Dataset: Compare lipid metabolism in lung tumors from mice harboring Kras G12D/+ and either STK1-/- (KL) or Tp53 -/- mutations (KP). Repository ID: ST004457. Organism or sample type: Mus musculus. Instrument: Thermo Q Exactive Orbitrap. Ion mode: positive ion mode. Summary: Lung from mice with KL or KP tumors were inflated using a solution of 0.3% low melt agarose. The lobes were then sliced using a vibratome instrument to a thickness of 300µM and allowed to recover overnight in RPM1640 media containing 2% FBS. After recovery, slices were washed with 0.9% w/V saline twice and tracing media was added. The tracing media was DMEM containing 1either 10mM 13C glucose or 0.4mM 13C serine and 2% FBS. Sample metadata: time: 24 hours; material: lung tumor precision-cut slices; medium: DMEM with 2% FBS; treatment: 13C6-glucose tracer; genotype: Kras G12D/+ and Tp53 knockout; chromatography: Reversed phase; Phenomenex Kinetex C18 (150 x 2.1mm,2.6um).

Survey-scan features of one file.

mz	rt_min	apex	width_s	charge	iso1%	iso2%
600.555	14.34	8.7e5	5	1	36	-
629.622	14.34	6.1e5	6	-	-	-
834.781	14.34	5.9e5	6	1	55	77
824.746	14.35	3.0e6	6	1	49	56
836.695	14.35	9.1e5	6	1	39	-
828.761	14.35	8.4e5	5	1	35	73
1267.149	14.35	5.0e5	6	1	82	47
594.585	14.36	7.1e5	5	1	61	-
827.758	14.36	6.9e5	6	-	-	-
832.775	14.36	6.2e5	6	-	-	-
792.779	14.36	6.1e5	10	-	-	-
777.728	14.36	3.3e6	10	1	54	98
845.682	14.36	3.0e6	16	1	37	-
775.722	14.36	2.3e6	10	1	72	-
619.527	14.36	2.2e6	5	1	37	13
622.537	14.36	1.9e6	6	1	36	15
597.545	14.36	8.7e5	6	1	37	-
784.752	14.36	7.8e5	10	-	-	-
592.578	14.36	7.0e5	5	1	50	-
596.591	14.36	6.2e5	5	-	-	-
942.745	14.36	5.7e5	19	-	-	-
791.695	14.36	5.4e5	13	1	43	-
627.615	14.36	4.9e5	5	-	-	-
766.692	14.37	5.3e6	13	1	50	27
781.742	14.37	2.8e6	10	1	52	64
789.769	14.37	1.1e6	10	1	62	-
858.739	14.37	8.6e5	5	1	48	-
774.657	14.37	7.9e5	12	1	52	-
852.684	14.38	1.2e6	10	1	57	-
785.755	14.38	1.0e6	10	1	57	108
793.782	14.38	9.3e5	9	1	35	59
864.759	14.38	5.3e5	5	1	59	-
773.715	14.39	1.8e6	10	1	78	-
791.775	14.39	1.2e6	9	-	-	-
628.551	14.39	9.9e5	8	-	-	-
577.517	14.40	5.1e6	6	1	38	-
828.647	14.40	2.8e6	7	1	55	21
793.702	14.40	1.7e6	13	1	48	-
1225.138	14.40	1.2e6	6	1	100	51
846.748	14.41	1.7e6	6	1	44	28
636.638	14.41	1.6e6	7	1	48	-
575.571	14.41	7.8e5	5	1	36	-
593.490	14.41	5.6e5	6	1	43	-
666.689	14.41	5.3e5	6	-	-	-
674.625	14.41	4.7e5	16	-	-	-
652.642	14.43	4.6e6	8	1	38	53
634.631	14.43	3.4e6	7	1	42	-
790.692	14.43	9.2e5	15	-	-	-
656.655	14.43	8.6e5	7	1	28	-
631.567	14.43	1.1e6	7	-	-	-
857.764	14.43	1.1e6	11	-	-	-
664.682	14.43	5.9e5	14	-	-	-
638.644	14.43	5.2e5	6	-	-	-
601.517	14.44	7.7e5	6	1	40	-
596.561	14.45	2.8e6	6	1	42	-
832.733	14.45	2.5e6	6	1	47	28
851.744	14.45	2.3e6	12	-	-	-
876.646	14.45	2.3e6	7	1	59	20
826.713	14.45	1.8e6	6	1	50	19
847.731	14.45	1.8e6	13	-	-	-
868.731	14.45	1.4e6	15	-	-	-
850.741	14.45	1.4e6	13	-	-	-
867.798	14.45	4.6e5	9	-	-	-
853.751	14.46	2.3e6	12	1	56	81
854.716	14.46	6.0e5	6	1	73	-
845.662	14.46	5.9e5	10	1	58	-
858.767	14.46	5.0e5	13	-	-	-
848.672	14.47	1.2e6	12	1	52	-
849.696	14.47	8.3e5	15	-	-	-
863.784	14.47	6.1e5	9	-	-	-
878.699	14.47	5.8e5	9	1	67	-
852.747	14.48	1.6e6	12	-	-	-
848.734	14.48	1.2e6	13	-	-	-
865.791	14.48	5.2e5	11	-	-	-
861.777	14.48	4.9e5	13	-	-	-
849.737	14.49	2.0e6	12	-	-	-
670.577	14.50	3.7e6	6	1	44	6
859.771	14.50	6.5e5	11	-	-	-
606.618	14.50	5.5e5	5	-	-	-
675.532	14.50	4.6e5	7	1	44	-
696.626	14.51	4.7e6	7	1	50	18
867.728	14.51	2.7e6	17	-	-	-
653.549	14.51	9.0e5	14	1	53	-
1588.481	14.51	7.2e5	25	1	102	-
733.692	14.51	5.5e5	7	1	59	-
712.600	14.51	5.5e5	6	1	52	-
918.694	14.52	2.6e6	8	1	62	-
645.543	14.52	1.7e6	7	1	39	-
638.676	14.52	7.6e5	5	1	50	86
642.689	14.52	6.2e5	5	1	53	-
839.698	14.53	4.6e6	9	-	-	-
643.597	14.53	4.1e6	7	1	39	16
628.642	14.53	1.9e6	6	1	32	-
831.762	14.53	1.4e6	7	1	53	77
646.611	14.53	1.4e6	6	1	53	-
648.553	14.53	7.2e5	7	1	40	-
636.669	14.53	5.5e5	6	1	53	-
608.560	14.54	3.1e6	7	1	37	13
825.742	14.54	1.3e6	8	1	60	90
835.776	14.54	8.3e5	9	1	52	-
623.561	14.54	6.6e5	6	1	51	-
693.613	14.54	6.5e5	21	-	-	-
865.553	14.54	5.6e5	10	1	56	-
874.687	14.54	4.9e5	13	-	-	-
634.661	14.54	4.6e5	5	-	-	-
829.755	14.55	1.2e6	8	1	65	-
921.705	14.55	8.7e5	7	1	54	-
735.574	14.56	3.2e6	2	-	-	-
760.585	14.56	2.3e6	2	1	44	21
706.538	14.56	2.0e6	2	1	34	-
718.574	14.56	1.8e6	2	1	40	-
811.669	14.56	1.5e6	2	1	64	-
703.574	14.56	1.4e6	2	1	43	-
846.292	14.56	1.2e6	6	1	77	67
738.583	14.56	1.1e6	2	-	-	-
786.601	14.56	9.3e5	2	-	-	-
725.531	14.56	8.7e5	3	-	-	-
810.601	14.56	8.0e5	2	-	-	-
785.578	14.56	7.8e5	2	-	-	-
783.573	14.56	6.8e5	2	-	-	-
788.672	14.56	6.7e5	2	-	-	-
720.591	14.56	5.9e5	5	-	-	-
740.522	14.56	5.8e5	2	-	-	-
756.552	14.56	5.6e5	2	-	-	-
1590.480	14.56	5.1e5	25	-	-	-
749.530	14.56	4.6e5	3	-	-	-
690.603	14.57	2.6e6	7	1	48	-
632.635	14.57	2.3e6	9	1	48	-
875.656	14.57	1.4e6	77	-	-	-
584.561	14.57	7.6e5	42	1	41	-
837.782	14.57	6.1e5	7	-	-	-
874.630	14.57	1.1e6	6	1	45	-
690.636	14.57	7.6e5	5	1	56	-
603.532	14.59	2.7e6	7	1	41	-
952.890	14.59	5.3e5	25	1	68	-
878.817	14.60	1.9e6	28	1	69	-
843.732	14.61	5.4e6	10	1	56	-
648.593	14.61	3.2e6	6	1	45	-
944.711	14.61	7.5e5	9	-	-	-
1587.482	14.61	6.8e5	20	-	-	-
634.642	14.61	5.6e5	8	-	-	-
662.685	14.61	5.3e5	6	1	41	79
865.713	14.61	5.1e5	8	-	-	-
672.626	14.62	5.2e6	6	1	49	-
828.648	14.62	2.7e6	7	1	56	22
656.663	14.62	9.0e5	6	1	44	-
709.693	14.62	7.1e5	7	1	52	-
688.600	14.62	6.0e5	6	1	58	-
851.697	14.64	1.4e6	10	1	53	-
901.722	14.64	9.4e5	17	1	45	-
855.667	14.64	5.3e5	9	1	36	-
629.550	14.65	3.5e6	6	1	43	-
897.705	14.65	2.8e6	9	1	71	-
658.610	14.65	2.6e6	6	1	44	40
694.670	14.65	2.4e6	6	1	54	15
651.532	14.65	1.3e6	7	1	43	-
900.720	14.65	9.0e5	18	-	-	-
855.731	14.65	8.8e5	13	-	-	-
674.632	14.65	8.2e5	6	1	35	-
878.665	14.65	6.9e5	13	1	56	-
640.642	14.65	6.4e5	6	1	38	-
622.631	14.65	5.1e5	5	-	-	-
677.547	14.66	1.0e6	6	1	48	-
672.593	14.67	5.1e6	6	1	44	9
655.566	14.67	1.4e6	8	1	44	-
916.677	14.67	5.8e5	9	1	58	-
903.724	14.67	5.3e5	8	-	-	-
800.697	14.69	4.7e5	15	-	-	-
996.774	14.71	5.1e5	11	-	-	-
922.719	14.71	5.4e5	8	-	-	-
920.711	14.73	2.3e6	9	-	-	-
923.721	14.73	1.5e6	8	1	56	40
561.560	14.73	6.3e5	12	-	-	-
662.645	14.74	4.1e6	7	1	48	14
644.634	14.74	2.8e6	7	1	48	15
669.613	14.74	9.0e5	12	-	-	-
622.577	14.74	8.1e5	12	1	48	-
578.587	14.74	6.2e5	13	1	40	-
870.695	14.75	5.4e6	22	1	53	24
873.704	14.75	2.7e6	20	1	58	46
684.626	14.75	7.8e5	6	1	58	24
995.711	14.75	5.4e5	10	1	68	29
892.677	14.75	4.8e5	20	1	55	-
919.749	14.76	5.3e6	15	1	61	21
991.758	14.76	4.2e6	10	1	44	-
846.737	14.76	1.9e6	16	1	40	-
877.718	14.76	9.0e5	9	1	56	-
998.720	14.76	8.0e5	10	1	68	24
634.576	14.76	5.0e5	14	1	43	-
921.714	14.77	1.1e6	9	-	-	-
816.649	14.77	5.1e5	13	-	-	-
754.692	14.77	4.7e5	17	-	-	-
916.739	14.77	4.9e6	14	1	66	25
666.603	14.77	1.6e6	14	1	46	17
856.734	14.77	4.8e5	14	1	78	-
769.674	14.78	5.1e5	35	-	-	-
834.750	14.78	4.7e5	5	1	48	-
899.717	14.79	1.4e6	18	-	-	-
1397.949	14.79	1.0e6	9	1	84	42
1419.931	14.79	7.4e5	9	1	79	44
1414.976	14.80	1.4e6	10	1	84	36
631.566	14.83	3.2e6	7	1	46	10
648.593	14.84	5.5e6	6	1	45	11
653.548	14.84	1.2e6	6	1	46	-
589.555	14.85	1.1e6	15	1	42	-
624.592	14.86	3.4e6	9	1	43	11
607.566	14.86	1.8e6	18	1	41	10
824.734	14.86	6.8e5	4	-	-	-
698.642	14.87	8.1e5	6	-	-	-
832.753	14.88	5.6e5	8	-	-	-
680.581	14.88	5.2e5	6	1	42	58
862.710	14.89	4.0e6	7	1	58	20
683.592	14.89	5.6e5	7	1	61	97
822.717	14.90	3.0e6	6	1	52	-
828.737	14.90	3.0e6	7	1	43	36
850.762	14.90	2.9e6	7	1	49	68
660.665	14.90	1.1e6	7	1	43	-
828.685	14.90	6.1e5	13	1	64	-
872.743	14.91	2.0e6	12	-	-	-
831.757	14.91	9.6e5	13	-	-	-
551.539	14.91	5.4e5	6	1	40	-
980.278	14.91	1.6e6	6	1	92	77
854.776	14.91	8.3e5	6	1	43	35
948.704	14.91	6.9e5	10	-	-	-
874.749	14.92	1.4e6	12	-	-	-
833.765	14.92	5.2e5	14	-	-	-
890.723	14.93	2.6e6	11	-	-	-
951.775	14.93	4.8e5	10	1	67	99
678.676	14.93	4.7e5	5	1	69	-
877.759	14.94	1.5e6	13	1	64	96
874.688	14.94	1.4e6	15	1	61	22
875.753	14.94	1.3e6	13	1	88	-
825.738	14.94	1.2e6	12	1	76	104
871.678	14.94	1.0e6	13	1	55	-
824.672	14.94	9.3e5	12	1	67	-
883.779	14.94	6.6e5	15	1	58	-
945.693	14.94	5.6e5	10	1	74	32
873.746	14.95	1.4e6	13	-	-	-
692.618	14.95	7.4e5	9	1	50	-
821.662	14.95	7.0e5	13	1	68	33
890.662	14.95	5.0e5	13	1	59	-
893.735	14.97	4.8e6	13	1	56	-
881.773	14.97	1.1e6	14	1	57	-
824.734	14.97	9.4e5	9	-	-	-
830.754	14.97	5.7e5	6	-	-	-
891.726	14.98	1.5e6	12	-	-	-
638.644	15.00	4.8e6	6	1	41	21
674.608	15.00	7.3e5	6	1	49	-
892.738	15.03	5.2e6	10	-	-	-
1440.990	15.03	5.0e6	7	1	94	41
1423.964	15.03	3.8e6	7	1	94	41
599.503	15.03	3.0e6	7	1	37	7
573.487	15.03	2.6e6	7	1	39	8
1445.946	15.03	2.5e6	7	1	82	44
831.730	15.03	1.5e6	8	1	55	-
830.699	15.03	8.2e5	10	1	46	-
974.719	15.03	6.6e5	10	-	-	-
1498.409	15.03	6.2e5	13	1	130	-
1502.408	15.03	5.6e5	15	-	-	-
876.660	15.03	4.8e5	71	-	-	-
900.703	15.05	5.6e5	12	1	53	-
682.670	15.05	5.5e5	6	1	52	-
800.672	15.06	1.4e6	28	-	-	-
1501.409	15.07	7.9e5	15	-	-	-
612.592	15.07	6.2e5	51	-	-	-
972.773	15.07	5.1e5	11	-	-	-
865.712	15.08	3.8e6	9	-	-	-
797.663	15.09	6.5e5	29	-	-	-
802.740	15.10	2.3e6	15	-	-	-
801.677	15.10	6.6e5	28	-	-	-
806.754	15.11	2.4e6	15	-	-	-
849.750	15.11	1.8e6	10	1	54	-
815.784	15.11	1.1e6	15	1	58	103
819.797	15.11	7.3e5	16	-	-	-
1515.005	15.11	4.7e5	8	1	103	61
803.744	15.12	3.8e6	16	-	-	-
807.757	15.12	3.6e6	16	1	49	-
810.767	15.12	1.1e6	14	-	-	-
664.660	15.12	6.9e5	6	-	-	-
664.740	15.12	7.1e5	7	-	-	-
668.704	15.13	4.4e6	7	1	45	70
676.730	15.13	1.4e6	7	1	66	108
812.774	15.13	7.1e5	13	-	-	-
659.723	15.13	5.6e5	7	-	-	-
664.690	15.14	4.8e6	7	1	58	101
648.688	15.14	3.4e6	7	1	55	-
688.600	15.14	2.6e6	7	1	44	16
709.692	15.14	2.4e6	8	-	-	-
652.699	15.14	2.0e6	7	1	46	-
647.684	15.14	1.8e6	7	-	-	-
680.744	15.14	1.7e6	7	1	49	68
675.727	15.14	1.1e6	7	-	-	-
676.639	15.14	1.1e6	6	1	49	69
656.713	15.14	1.0e6	7	-	-	-
1450.310	15.14	7.1e5	8	1	93	56
1318.341	15.14	6.1e5	5	1	74	80
818.794	15.14	5.6e5	15	-	-	-
662.684	15.15	4.2e6	7	1	55	-
660.677	15.15	2.9e6	7	1	57	-
640.660	15.15	2.7e6	7	1	53	-
804.747	15.15	2.5e6	15	-	-	-
614.623	15.15	2.4e6	7	1	55	-
684.758	15.15	7.7e5	7	-	-	-
657.716	15.15	7.2e5	6	-	-	-
1314.329	15.15	6.9e5	4	1	90	83
686.672	15.15	4.7e5	6	1	48	95
658.670	15.16	3.6e6	7	1	49	-
644.674	15.16	2.7e6	7	1	55	-
800.734	15.16	1.7e6	15	-	-	-
660.727	15.16	1.1e6	7	1	61	101
813.777	15.16	1.1e6	15	1	61	-
658.720	15.16	9.9e5	7	-	-	-
1312.322	15.16	4.8e5	6	1	74	-
666.747	15.16	4.8e5	7	1	48	51
646.681	15.17	3.2e6	7	-	-	-
794.714	15.17	2.4e6	20	-	-	-
642.667	15.17	2.3e6	7	1	54	-
710.695	15.17	1.3e6	9	1	38	-
608.634	15.17	8.1e5	7	1	54	-
801.737	15.18	3.2e6	16	-	-	-
809.764	15.18	2.1e6	15	-	-	-
616.630	15.18	5.2e5	6	-	-	-
811.771	15.18	1.1e6	15	-	-	-
805.750	15.19	4.6e6	16	-	-	-
799.730	15.19	2.3e6	16	-	-	-
1326.300	15.19	1.1e6	4	1	98	-
623.503	15.20	4.6e5	8	1	55	-
1348.279	15.22	1.5e6	6	1	92	60
1491.006	15.22	8.8e5	7	1	98	49
561.485	15.22	8.2e5	7	1	43	-
698.641	15.24	4.2e6	7	1	54	16
852.645	15.24	6.5e5	11	-	-	-
714.615	15.24	5.5e5	6	1	43	-
583.566	15.25	3.3e6	6	1	39	9
718.634	15.25	7.1e5	9	-	-	-
662.663	15.25	5.1e5	7	-	-	-
721.644	15.25	4.8e5	10	-	-	-
849.704	15.25	1.9e6	10	1	49	36
846.694	15.26	3.9e6	11	1	56	21
842.744	15.26	6.9e5	7	-	-	-
735.708	15.26	6.9e5	7	-	-	-
848.764	15.27	1.9e6	7	1	55	43
1019.780	15.27	5.1e5	13	-	-	-
950.802	15.29	5.3e5	13	1	65	32
1471.961	15.30	3.9e6	8	1	86	47
871.749	15.30	3.3e6	16	-	-	-
869.745	15.31	1.5e6	6	-	-	-
635.654	15.31	9.6e5	7	-	-	-
920.311	15.32	7.0e5	6	1	74	60
859.780	15.34	5.3e5	12	1	36	-
645.613	15.35	7.0e5	7	1	50	26
1350.372	15.37	4.2e6	12	-	-	-
1355.369	15.37	1.7e6	11	1	54	26
1043.780	15.37	1.2e6	10	1	66	26
610.575	15.37	8.6e5	7	1	43	18
647.558	15.38	2.2e6	7	1	43	10
1040.770	15.38	1.9e6	11	1	74	34
856.769	15.38	6.2e5	14	-	-	-
1351.373	15.39	5.6e6	10	1	106	-
647.458	15.39	1.3e6	6	1	49	14
852.756	15.39	7.0e5	14	-	-	-
1354.370	15.39	3.1e6	11	-	-	-
875.720	15.40	1.6e6	17	-	-	-
857.773	15.40	8.4e5	13	-	-	-
850.749	15.40	7.6e5	14	-	-	-
1399.964	15.40	6.7e5	13	1	97	50
971.710	15.40	6.5e5	12	-	-	-
855.766	15.41	1.1e6	12	-	-	-
866.817	15.41	8.1e5	40	-	-	-
872.710	15.42	4.9e6	17	1	60	28
924.704	15.42	1.9e6	12	-	-	-
850.688	15.42	1.4e6	12	1	61	23
921.694	15.42	1.4e6	11	-	-	-
853.759	15.42	1.2e6	13	-	-	-
851.753	15.42	1.1e6	12	-	-	-
847.678	15.42	1.0e6	13	1	60	-
927.775	15.42	1.0e6	9	-	-	-
923.761	15.42	9.8e5	12	-	-	-
1416.991	15.42	8.1e5	15	1	92	47
974.720	15.42	6.0e5	20	1	68	-
1421.945	15.42	4.6e5	12	-	-	-
781.459	15.43	5.5e6	6	1	38	6
876.724	15.43	1.0e6	16	1	67	35
929.782	15.43	9.6e5	10	1	57	64
937.667	15.43	4.7e5	13	-	-	-
634.650	15.44	1.7e6	15	-	-	-
925.769	15.44	8.6e5	12	1	83	-
972.713	15.44	4.6e5	14	-	-	-
605.548	15.45	3.7e6	6	1	43	-
656.582	15.45	1.6e6	8	1	41	18
925.707	15.45	1.3e6	10	-	-	-
854.763	15.45	7.5e5	12	-	-	-
928.779	15.45	6.2e5	10	-	-	-
922.697	15.46	8.9e5	12	1	45	-
924.765	15.46	6.6e5	10	-	-	-
940.678	15.46	6.5e5	12	1	69	-
951.722	15.48	6.0e5	13	-	-	-
702.675	15.49	8.2e5	7	1	50	-
684.664	15.49	5.3e5	7	1	48	-
944.760	15.51	2.5e6	13	-	-	-
